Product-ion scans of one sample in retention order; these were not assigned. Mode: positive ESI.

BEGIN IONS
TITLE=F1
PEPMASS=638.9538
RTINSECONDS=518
117.0927 100
118.0944 45
175.1349 45
206.0048 30
212.1298 25
213.1125 39
220.9014 28
233.1788 48
274.1717 28
285.0677 25
291.2065 25
300.8021 30
311.2911 27
331.2139 34
389.2486 44
390.2535 38
490.9035 30
547.3773 26
553.3368 25
581.2472 25
588.5204 40
591.3885 26
637.4200 31
END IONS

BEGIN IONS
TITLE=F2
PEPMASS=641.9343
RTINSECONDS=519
73.1073 4
114.0554 3
117.0910 7
124.0832 4
144.0767 3
146.0952 4
167.0755 4
175.1325 9
182.0694 3
184.9021 3
234.1659 4
242.2903 3
256.1601 3
300.8090 4
313.1953 5
319.1430 3
329.1929 3
371.2342 5
389.2540 7
460.8593 3
538.9730 3
603.4156 3
621.2402 3
633.0435 4
639.9948 4
640.2261 4
640.4197 7
641.9359 100
END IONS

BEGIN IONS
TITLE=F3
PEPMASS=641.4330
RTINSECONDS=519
83.0910 3
87.0436 3
100.1217 3
102.0665 3
114.1021 3
117.0935 3
128.0673 3
156.9432 3
157.1201 3
178.1159 4
184.8845 8
205.1100 3
225.0247 3
233.1723 3
239.1230 3
247.1600 3
275.1239 3
283.2690 3
368.7982 3
371.2427 5
390.2508 3
443.2105 3
475.2926 3
487.3072 3
563.3679 4
601.7256 3
624.4403 3
641.4335 100
END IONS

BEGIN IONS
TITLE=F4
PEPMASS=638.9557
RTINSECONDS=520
94.0718 38
99.0842 30
115.0798 31
117.0902 100
125.0573 33
159.0496 30
165.0363 46
175.1335 81
186.1205 66
199.0935 31
209.0806 31
233.1719 39
255.1557 32
271.1519 28
297.1299 35
331.2080 36
337.0334 32
389.2442 29
390.2421 33
447.2956 50
469.1154 29
503.3626 31
504.3264 30
505.3404 32
506.3508 29
545.3727 38
581.2455 39
606.4600 31
END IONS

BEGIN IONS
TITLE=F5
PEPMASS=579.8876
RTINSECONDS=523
87.0463 100
96.9608 22
101.0929 18
107.9697 24
111.0462 24
115.0748 18
117.0936 44
118.0990 20
137.1333 23
155.1778 20
188.1059 19
203.1293 50
241.1103 20
261.1694 28
289.2014 19
301.1718 18
381.2950 44
405.1809 18
475.2794 35
476.3039 21
489.2895 20
515.3115 35
530.3511 31
547.3040 19
553.3431 20
559.3613 40
559.8673 38
578.2993 20
END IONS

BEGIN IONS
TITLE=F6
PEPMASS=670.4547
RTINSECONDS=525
115.0942 2
117.0933 5
133.0923 3
175.1330 5
193.9722 2
224.1259 2
233.1730 4
243.0159 2
267.1676 2
284.8272 2
291.2179 3
313.1995 3
313.2412 2
371.2402 2
389.2560 4
389.9461 2
390.2562 2
506.3060 2
564.3879 3
605.4348 2
622.0302 6
623.0347 3
624.0361 3
655.9674 2
670.4562 100
END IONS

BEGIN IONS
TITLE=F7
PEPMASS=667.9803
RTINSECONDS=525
99.0817 28
117.0927 77
118.0949 25
118.1100 16
139.0842 16
157.1057 24
157.1274 17
175.1316 45
186.1257 21
199.1195 18
233.1758 54
233.2159 16
234.1760 19
245.0064 17
255.1550 17
291.2115 34
313.1955 34
371.2395 27
389.2536 28
447.2839 19
487.3137 21
505.3366 22
545.3639 18
563.3754 25
622.0297 100
623.0266 42
623.1419 17
624.1199 17
END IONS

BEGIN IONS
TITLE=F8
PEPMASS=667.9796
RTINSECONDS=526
87.0477 15
110.0704 13
115.0765 28
117.0925 64
117.1120 15
129.0889 13
157.1033 17
159.1380 16
162.9087 13
175.1330 63
186.1233 26
187.1261 13
233.1751 37
235.1842 13
255.1611 33
291.2198 19
331.2081 21
371.2373 43
389.2551 15
447.2837 15
452.2813 14
487.3266 14
505.3326 30
541.0081 18
621.4147 14
622.0267 100
623.0331 18
646.4384 15
END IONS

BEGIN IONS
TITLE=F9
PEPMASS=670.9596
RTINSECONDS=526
99.0826 3
117.0898 7
135.1020 3
175.1311 4
184.8910 4
205.0568 3
213.0670 3
233.1777 5
234.1833 5
244.8416 3
313.1956 3
314.1991 4
371.2451 3
411.2306 3
487.3271 3
488.3220 3
585.1282 3
603.4264 5
622.4120 3
623.0356 4
623.0827 3
635.2291 3
661.9791 3
668.1002 3
668.8968 3
669.4495 12
670.9566 100
END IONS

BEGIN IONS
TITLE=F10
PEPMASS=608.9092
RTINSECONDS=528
76.9574 14
79.9487 14
87.0458 100
88.0500 18
99.0816 16
100.0862 18
125.0198 15
138.9107 14
175.1311 23
210.0654 14
255.1518 14
282.2776 26
293.2045 14
341.1948 20
342.1960 14
351.7232 14
399.2318 15
408.3486 15
417.2397 18
533.3287 17
559.8814 16
565.5656 19
588.3895 35
588.8824 20
589.3933 35
END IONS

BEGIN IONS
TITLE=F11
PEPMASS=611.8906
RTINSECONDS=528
87.0471 17
184.8860 5
203.1276 7
241.1321 4
259.8841 5
282.2812 9
308.1845 4
310.3083 8
324.8979 4
328.2280 5
341.1977 6
360.2068 6
399.2303 9
417.2419 9
418.2487 8
565.3758 5
565.5762 6
588.3832 28
588.8864 13
589.3827 6
591.3657 5
606.7310 4
609.3388 18
610.3422 10
611.8903 100
END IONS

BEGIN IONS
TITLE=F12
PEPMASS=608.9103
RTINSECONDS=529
54.9077 16
87.0464 100
88.0500 15
101.1029 14
115.0748 17
117.0927 33
132.9912 14
149.0828 15
176.1373 14
200.0993 16
203.1283 35
261.1668 19
281.3024 14
282.2776 31
310.3099 21
320.2207 17
327.3352 26
391.7335 14
399.2296 36
417.2524 29
429.2850 14
475.2851 31
533.3159 18
536.4343 16
588.3839 92
588.8831 26
591.3640 23
603.4640 15
END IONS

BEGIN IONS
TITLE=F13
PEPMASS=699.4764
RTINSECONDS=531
87.0449 7
88.1097 3
115.0792 5
117.0925 9
135.1077 4
144.0769 5
157.1238 4
175.1326 14
184.8931 4
215.1443 10
217.1657 4
223.0612 4
291.2182 3
313.1972 5
331.2150 4
342.7880 4
367.2810 3
414.2584 4
550.1490 4
618.2078 4
639.4982 4
693.6752 4
696.6995 4
699.4769 100
END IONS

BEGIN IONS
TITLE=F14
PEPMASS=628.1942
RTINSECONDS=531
149.0435 14
167.0586 9
207.0313 11
223.0633 65
224.0645 16
225.0450 36
267.0007 8
268.9783 9
281.0511 16
285.0084 52
286.0095 12
287.0089 11
297.0840 11
299.0618 69
300.0600 26
301.0556 8
303.0198 12
304.0194 8
342.0177 8
355.0684 100
356.0692 24
357.0678 35
359.0281 28
360.0244 16
371.1020 18
372.1001 12
373.0769 10
429.0857 22
END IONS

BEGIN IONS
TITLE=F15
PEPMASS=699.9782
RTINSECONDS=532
90.0647 2
97.0998 2
117.0923 10
140.9681 2
146.1002 3
157.0993 2
162.0497 2
175.1324 7
186.1243 6
233.1729 8
243.8217 2
291.2215 3
303.2174 3
313.1987 3
352.8085 2
370.7368 2
371.2338 3
389.2496 6
422.7781 2
447.2888 5
476.7766 3
505.3354 4
623.0759 2
677.7775 2
679.4584 3
680.4661 2
698.4681 6
699.9780 100
END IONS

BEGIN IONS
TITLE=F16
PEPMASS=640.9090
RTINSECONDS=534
62.0128 5
81.0741 6
87.0437 17
108.0874 4
117.0928 4
124.0855 8
203.1273 9
252.0443 4
261.1640 8
335.2007 4
341.1966 5
399.2315 6
409.3249 4
417.2429 5
429.2729 6
447.2936 5
475.2956 6
545.3773 6
589.3927 6
591.3704 6
617.4055 20
617.9053 20
617.9537 6
618.4078 8
618.8968 7
620.4092 5
640.9099 100
END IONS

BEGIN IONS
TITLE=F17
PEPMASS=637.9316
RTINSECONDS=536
87.0462 45
88.0519 31
102.0686 30
115.0769 28
117.0947 55
159.1351 28
175.1367 27
178.9050 28
191.0976 28
200.1187 26
203.1270 49
232.8207 28
283.2754 26
311.3189 26
379.7475 29
399.3200 25
457.2753 30
463.8652 26
475.2944 35
476.3558 25
487.3126 35
559.3353 30
588.4009 28
589.3710 32
617.4050 100
617.9041 67
618.4104 47
636.4014 28
END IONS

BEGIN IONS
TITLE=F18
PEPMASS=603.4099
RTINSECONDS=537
69.0570 6
91.0597 7
99.0800 6
102.0706 6
115.0448 7
119.0882 7
157.1243 5
172.1525 6
173.1372 6
175.1282 6
178.1320 5
215.1665 6
220.1344 7
231.1009 7
247.1173 5
260.8170 6
268.9602 6
284.2664 6
295.2021 6
366.2567 6
437.1925 6
474.3074 5
534.3272 5
541.7094 5
582.3895 10
586.4493 6
601.4214 7
603.4092 100
END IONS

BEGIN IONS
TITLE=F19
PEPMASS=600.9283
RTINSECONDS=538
73.0309 58
99.0981 54
107.9902 85
115.0755 100
128.0877 46
139.0721 61
157.1210 97
158.9595 56
176.0712 52
177.1103 62
200.9155 56
206.1164 57
221.1857 50
228.9362 57
234.1772 62
255.1465 53
273.1855 45
273.2191 48
314.2051 50
342.7657 62
407.3242 59
411.2897 59
429.2896 59
441.3631 51
475.2931 50
546.3831 55
554.4515 49
563.3855 54
END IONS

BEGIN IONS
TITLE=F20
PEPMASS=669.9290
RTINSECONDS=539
87.0459 12
99.0834 3
117.0947 4
145.0882 3
200.1217 4
203.1279 6
255.1568 2
261.1691 2
417.2457 8
429.2782 2
457.2736 4
475.2895 3
515.3156 4
518.6640 2
525.3450 2
573.3537 4
591.3773 3
592.3887 3
622.0272 7
646.4257 13
646.9312 17
647.4265 5
649.4337 2
667.7897 2
669.9305 100
END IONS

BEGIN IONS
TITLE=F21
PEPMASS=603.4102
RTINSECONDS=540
84.0834 6
111.0901 6
123.0559 5
138.0799 5
157.1223 13
157.1501 6
158.9670 5
177.1270 10
181.9811 6
206.1419 6
229.0265 6
235.1346 5
252.1957 6
263.1627 5
266.9200 6
285.8036 5
297.0699 5
319.2074 6
342.7781 6
359.1808 5
388.6859 6
389.2505 5
469.3743 6
483.1654 6
545.3604 7
557.4044 7
582.8924 5
603.4044 100
END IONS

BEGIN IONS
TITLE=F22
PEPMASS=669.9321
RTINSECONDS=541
87.0470 12
90.9782 4
110.0347 3
133.0944 3
145.0977 3
166.0957 4
177.1155 3
203.1317 5
255.1626 3
258.1211 3
261.1632 5
284.8186 6
319.2112 6
355.2736 3
475.2872 4
492.8356 3
534.3276 6
558.0809 3
588.8893 3
594.3909 4
622.0323 24
623.0367 3
646.4240 16
646.7477 3
646.9337 10
647.4345 6
647.9278 5
669.9308 100
END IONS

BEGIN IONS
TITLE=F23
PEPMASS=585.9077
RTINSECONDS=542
99.0844 100
147.0510 39
152.0661 38
163.0788 43
178.1243 43
181.9507 44
184.8906 38
185.8865 38
190.9016 36
218.1248 33
221.1445 36
225.1086 43
226.8718 36
246.9952 36
282.2760 57
353.2293 48
360.2029 35
429.2831 35
487.3257 46
504.7517 41
507.3409 36
520.7946 34
558.0190 38
565.3799 46
566.3750 44
582.3814 51
582.8450 35
583.8869 36
END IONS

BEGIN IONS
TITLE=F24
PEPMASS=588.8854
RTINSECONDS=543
87.0494 50
99.0804 27
107.9697 24
115.0748 25
138.9082 41
173.1217 22
178.9743 22
184.8911 23
250.0695 18
251.0828 21
263.1591 32
264.9946 26
269.0061 19
269.9655 19
284.8139 20
287.9587 23
336.2281 19
391.2498 26
405.7494 22
417.2437 20
427.1181 18
529.3628 19
536.3607 21
536.8535 32
558.0205 52
565.3798 50
565.8865 30
588.8875 100
END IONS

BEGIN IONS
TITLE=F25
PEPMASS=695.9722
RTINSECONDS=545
87.0466 100
115.0769 13
117.0932 37
145.0849 48
175.1300 15
177.1133 15
195.1114 13
200.1203 23
203.1283 40
233.1780 21
261.1695 22
291.2134 24
297.2792 13
311.2866 13
319.2107 18
342.2015 14
349.2540 15
359.2047 23
417.2435 17
457.2764 25
475.2864 15
531.3035 17
533.3336 18
591.3681 17
675.4472 47
677.4638 21
684.2261 13
END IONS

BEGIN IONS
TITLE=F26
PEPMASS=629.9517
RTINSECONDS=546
81.0723 39
97.0685 42
99.0829 69
115.0801 38
118.0969 40
123.1133 44
157.1219 100
188.1032 49
210.1142 43
215.1661 58
216.0920 40
277.1660 52
282.1792 58
284.8099 60
305.9479 41
341.1779 52
355.0687 44
358.0731 44
371.2385 71
419.3926 38
429.2748 51
487.3198 49
555.7681 38
569.3802 54
603.4092 64
611.4076 62
618.7816 39
626.4550 38
END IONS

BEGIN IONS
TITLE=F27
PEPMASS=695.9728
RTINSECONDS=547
87.0456 100
87.0612 24
108.0875 25
117.0923 52
124.0867 43
131.0528 23
159.1397 54
175.1325 51
203.1273 64
211.1529 24
215.1434 23
229.1411 33
254.1475 29
261.1723 29
271.1492 25
319.2088 26
341.1949 36
359.2022 60
360.2029 34
417.2478 33
475.2902 31
515.3187 27
533.3410 43
649.4264 32
675.4507 62
675.9527 29
676.4400 33
676.9811 28
END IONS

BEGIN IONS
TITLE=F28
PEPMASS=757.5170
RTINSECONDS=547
117.0916 10
118.0904 3
133.0971 2
175.1306 7
186.1228 10
206.1423 2
215.1465 2
233.1753 6
255.1535 4
281.8454 2
291.0129 2
313.1962 2
331.2083 4
344.1734 2
354.9253 2
389.2501 3
390.2609 2
435.2084 2
458.3716 2
487.3344 3
505.3265 2
545.3652 2
547.3646 2
565.5265 3
621.4399 3
737.5018 2
755.4946 2
757.5162 100
END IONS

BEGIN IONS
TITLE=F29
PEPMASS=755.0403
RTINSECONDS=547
87.0488 16
97.0704 22
107.9759 17
115.0752 21
117.0924 77
118.0969 16
131.0907 21
157.1046 51
157.1215 38
175.1320 88
231.1616 18
233.1759 100
234.1792 33
255.1562 36
273.1891 16
291.2176 23
329.1072 21
331.2183 18
371.2402 33
389.2499 54
429.2848 19
447.2942 28
487.3217 20
545.3719 19
563.3746 30
621.4202 19
679.4702 24
680.4633 21
END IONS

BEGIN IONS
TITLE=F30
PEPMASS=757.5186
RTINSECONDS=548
115.0803 3
116.0852 3
117.0913 9
118.0944 4
135.0993 3
162.9036 3
175.1325 12
186.1272 5
226.8777 3
233.1762 6
313.1924 5
351.2282 3
371.2439 5
389.2523 11
429.2843 5
445.2741 3
446.3850 3
447.2921 4
487.3170 5
505.3336 3
507.3138 3
563.3733 7
679.4589 4
680.4507 3
706.1498 3
713.2515 4
741.3651 3
757.5167 100
END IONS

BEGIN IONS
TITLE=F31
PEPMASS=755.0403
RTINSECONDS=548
101.0569 25
115.0734 29
117.0923 100
157.1255 24
175.1354 98
186.1216 67
204.1520 25
215.1517 42
233.1733 79
244.1665 25
252.1579 24
274.1624 28
287.8271 24
291.2167 60
302.2041 28
311.1752 24
313.1963 61
353.2381 27
371.2357 26
390.2469 26
407.2924 32
446.2758 26
447.2890 51
448.2980 28
465.3478 25
505.3270 24
545.3618 53
696.6099 24
END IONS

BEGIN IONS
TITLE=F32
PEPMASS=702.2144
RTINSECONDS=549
149.0440 15
167.0553 11
223.0642 40
225.0446 28
226.0459 9
266.9998 9
281.0519 11
282.0541 10
285.0107 39
286.0079 11
299.0611 40
300.0630 12
301.0627 12
341.0142 14
355.0697 100
356.0702 28
357.0674 24
358.0671 9
359.0272 31
360.0274 13
371.1005 20
429.0890 18
430.0880 12
431.0846 13
445.1186 11
698.4489 14
698.9480 17
699.4514 11
END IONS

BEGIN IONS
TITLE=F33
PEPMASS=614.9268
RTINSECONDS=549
87.0438 44
115.0774 74
133.0668 47
157.1215 78
158.1261 49
169.0860 51
180.0662 51
184.9214 59
198.8695 62
207.1252 43
215.1650 43
247.1138 45
307.1208 49
315.8919 53
341.1815 49
417.2498 51
429.2827 65
469.3100 43
503.1895 43
527.3521 46
565.3646 49
582.3937 100
594.4025 93
594.9245 43
595.4138 43
611.3957 76
612.3974 67
612.9109 78
END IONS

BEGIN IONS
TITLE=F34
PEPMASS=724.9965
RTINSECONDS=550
84.8676 14
87.0467 100
99.0827 15
116.0818 15
129.0914 15
133.0903 15
145.0880 15
186.1189 14
200.1248 17
203.1271 56
233.1863 22
244.1736 20
273.2163 16
292.2224 17
319.2097 21
341.2047 14
358.8660 16
371.2399 17
448.3045 14
476.2990 16
505.3298 18
533.3342 19
650.4122 17
681.5013 14
685.4301 15
704.4663 33
704.9739 24
705.4750 18
END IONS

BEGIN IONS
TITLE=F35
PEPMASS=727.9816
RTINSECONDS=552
87.0474 17
100.0951 2
145.0890 4
157.1270 3
200.1229 7
203.1314 15
229.1429 5
242.1697 2
255.1574 2
261.1701 2
319.2111 3
359.2057 4
417.2460 3
417.3112 3
429.2962 3
457.2874 3
458.3125 3
475.2913 3
476.2916 2
533.3362 3
631.3995 3
649.4191 3
676.4497 2
704.4742 11
704.9751 9
705.4733 3
707.4565 3
727.9791 100
END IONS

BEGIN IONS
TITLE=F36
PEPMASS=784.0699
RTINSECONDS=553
99.0897 18
115.0786 27
117.0939 100
118.0942 16
175.1353 63
177.1359 16
186.1291 45
195.0030 57
215.1505 17
233.1779 28
255.1581 23
291.2221 25
292.2267 16
311.2429 16
331.2088 25
371.2475 18
389.2534 51
390.2572 29
429.3118 18
447.3010 16
487.3282 21
545.3782 21
576.9746 16
593.5588 25
621.5726 15
677.4512 16
720.4953 21
END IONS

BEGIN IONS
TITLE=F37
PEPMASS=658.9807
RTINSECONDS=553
99.0838 35
115.0789 63
117.0941 62
140.9749 35
144.0886 53
157.1253 85
162.0521 35
172.1107 35
178.1268 41
206.1395 69
215.1260 35
226.9529 35
233.1761 100
234.1698 36
247.2174 37
260.8691 34
295.1918 34
313.2029 35
321.7033 34
338.9686 38
346.7795 37
392.2980 34
487.3202 61
563.3835 41
619.3938 37
621.4312 35
640.4430 58
640.9368 34
END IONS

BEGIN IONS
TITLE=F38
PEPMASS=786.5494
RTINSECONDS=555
111.1295 3
117.0936 19
175.1351 13
186.1273 5
195.0074 16
197.1213 3
233.1766 4
234.1818 4
255.1586 3
291.2230 3
313.2035 4
371.2495 7
389.2522 5
429.2816 3
430.2996 3
447.3013 4
475.2497 3
505.3421 3
545.3730 4
545.3835 3
563.3778 3
593.5504 3
603.4188 3
619.4073 6
679.4648 4
735.5133 3
737.5009 3
786.5490 100
END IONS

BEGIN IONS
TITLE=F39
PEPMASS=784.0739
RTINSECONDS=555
80.9536 15
102.0842 14
108.0900 15
117.0941 100
137.1096 16
157.1024 17
175.1071 15
175.1370 98
186.1268 40
195.0047 47
214.1358 15
215.1475 30
233.1787 36
284.8170 23
291.2173 16
331.2148 15
331.7243 16
371.2464 28
377.8263 18
389.2562 26
429.2830 28
445.2817 16
447.2888 15
448.3139 19
505.3449 26
563.3793 19
621.4258 17
679.4553 23
END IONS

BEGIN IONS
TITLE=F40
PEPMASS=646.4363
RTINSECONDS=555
87.0459 10
101.1044 10
144.0552 10
154.1072 9
157.1251 16
158.0909 9
177.0142 9
185.1701 10
233.1787 9
258.1726 11
278.9134 9
300.8346 9
319.2111 10
341.1974 9
353.2357 9
462.3703 10
487.3181 9
487.3880 9
509.8092 10
597.4177 9
603.4286 12
623.4316 23
623.9232 18
624.4342 10
632.4238 8
633.1039 10
644.0197 9
646.4322 100
END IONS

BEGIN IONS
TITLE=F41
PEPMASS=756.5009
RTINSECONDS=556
87.0469 27
115.0760 11
117.0929 6
145.0905 10
158.0928 7
175.1339 11
177.1219 8
190.1281 7
200.1295 13
203.1294 11
204.1335 8
204.1542 8
210.1106 6
233.1829 10
248.0736 7
261.1708 10
299.0982 6
377.2661 7
417.2574 9
533.3392 9
591.3828 7
604.6429 6
682.4611 7
733.4880 7
733.5575 7
734.4960 10
735.0363 7
756.4996 100
END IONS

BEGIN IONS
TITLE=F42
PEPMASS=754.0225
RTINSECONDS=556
86.9464 20
87.0467 100
88.0508 67
102.1119 22
117.0927 70
145.0866 47
157.1258 31
200.1267 32
203.1316 90
215.1689 24
223.0963 21
229.1448 34
233.1754 30
255.1579 21
261.1727 44
261.2150 22
299.1567 21
319.2149 25
331.2092 22
341.1978 30
342.2067 21
417.2496 53
457.2858 23
475.3002 30
591.3859 32
648.4138 24
733.4888 21
733.9962 34
END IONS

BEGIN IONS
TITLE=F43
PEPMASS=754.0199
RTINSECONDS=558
87.0467 100
88.0498 15
117.0943 7
124.0844 6
175.1317 12
200.1207 9
203.1290 28
213.1668 6
233.1782 10
234.1834 8
238.1518 6
261.1692 24
319.2133 6
341.1960 13
359.2068 11
360.2115 10
399.2330 15
417.2472 14
435.2973 6
475.2974 10
476.2885 8
515.3180 6
533.3296 6
591.3804 10
649.4211 9
733.4898 21
733.9927 18
734.4957 10
END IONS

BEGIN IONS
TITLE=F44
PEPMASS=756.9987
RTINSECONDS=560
87.0463 31
118.0953 5
124.0775 5
140.0664 5
146.0898 8
195.0346 5
200.1259 11
203.1295 11
229.1450 5
261.1693 8
264.1713 5
277.8594 5
322.2139 5
331.1965 5
415.2322 6
417.2526 9
454.5556 5
496.3218 5
533.3265 8
573.3698 5
649.4366 6
651.9839 6
675.4492 8
730.0071 5
733.4933 10
733.9933 10
734.4864 8
756.9957 100
END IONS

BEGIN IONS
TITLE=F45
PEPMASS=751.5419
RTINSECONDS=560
87.0457 100
113.0267 14
115.0783 21
146.0986 19
157.1204 27
175.1342 28
187.0423 14
200.1229 14
203.0922 18
203.1288 44
215.1428 19
233.1718 25
234.1820 25
239.2446 15
285.8120 15
291.2143 18
297.1985 14
341.1916 14
344.0718 19
417.2545 20
438.2931 16
447.2908 15
475.2762 16
497.2079 14
533.3409 18
707.4503 24
708.4767 15
749.4957 28
END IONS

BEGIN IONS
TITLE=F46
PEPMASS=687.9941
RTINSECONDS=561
87.0458 28
97.0647 28
101.0611 27
115.0765 50
117.0903 29
133.0372 31
157.1259 100
175.1207 37
175.1443 27
181.9520 28
184.8857 25
190.9048 57
212.1422 32
215.1660 38
230.1414 27
231.0773 25
238.1472 32
242.8464 32
258.8144 31
273.2058 43
363.9897 26
411.2702 25
438.2998 29
451.0303 26
487.3372 29
556.9598 26
685.4338 40
686.4396 27
END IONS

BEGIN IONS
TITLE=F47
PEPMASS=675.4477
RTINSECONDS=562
77.9265 9
104.9751 9
107.9657 9
135.1157 8
157.1237 24
168.0771 9
168.1054 9
175.1364 9
181.9520 14
206.1425 8
215.1651 12
218.9244 8
222.9725 8
257.2056 8
273.2124 8
273.9884 8
301.1687 9
352.8054 8
353.2162 10
380.2558 8
429.3035 9
503.4267 10
623.4247 9
649.4188 9
652.4432 16
652.9431 22
653.0986 12
675.4492 100
END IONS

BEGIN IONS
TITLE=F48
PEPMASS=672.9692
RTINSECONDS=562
81.0688 19
87.0624 21
89.0584 20
117.0925 61
144.0772 22
157.1198 100
165.9269 24
187.9808 21
198.8513 19
200.1333 19
215.1611 19
223.8818 20
234.1759 19
245.1307 21
284.8090 19
342.7714 21
449.3010 19
469.3077 29
487.3178 39
556.8144 19
563.3820 20
646.9272 23
646.9609 24
651.2304 20
669.4323 22
669.9158 35
670.4527 30
670.9302 19
END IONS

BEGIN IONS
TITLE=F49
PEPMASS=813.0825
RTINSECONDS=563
101.0989 34
102.9825 22
115.0768 36
117.0905 100
137.1054 20
175.1333 77
186.1224 26
198.8583 19
206.1394 23
215.1440 41
233.1771 51
235.1531 20
261.1705 19
273.1759 20
291.2197 31
313.2001 56
331.2104 32
332.2122 18
389.2470 25
445.2811 22
487.3141 22
505.3301 23
562.3672 21
563.3897 21
679.4631 23
735.4902 27
738.4957 20
756.8210 18
END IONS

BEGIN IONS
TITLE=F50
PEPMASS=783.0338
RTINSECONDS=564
86.9752 7
87.0463 100
117.0912 17
124.0788 7
175.1099 6
175.1321 11
186.1274 7
200.1228 18
203.1287 31
229.1402 15
233.1781 9
258.0797 7
261.1716 22
319.2119 13
319.2681 7
341.1867 12
357.1796 7
359.2100 9
371.2408 7
399.2478 9
417.2464 19
482.3666 10
573.3730 10
598.5808 7
615.0093 6
762.5097 16
763.0215 12
763.5045 8
END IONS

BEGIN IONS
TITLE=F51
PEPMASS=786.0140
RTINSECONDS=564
87.0453 12
145.0849 8
175.1310 4
195.0062 4
196.8591 3
198.8663 3
200.1199 5
203.1281 13
233.1738 4
256.1543 4
261.1674 5
284.8204 4
341.1922 6
417.2478 7
531.3172 4
533.3289 3
593.5518 4
698.4534 3
704.9515 4
707.4343 3
708.4628 4
756.9994 4
762.5079 9
763.0057 9
764.5298 3
786.0159 100
END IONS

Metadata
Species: Staphylococcus aureus
MS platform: maxis
Preparation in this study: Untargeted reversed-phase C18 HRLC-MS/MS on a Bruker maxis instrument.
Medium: CA-MHB
Study: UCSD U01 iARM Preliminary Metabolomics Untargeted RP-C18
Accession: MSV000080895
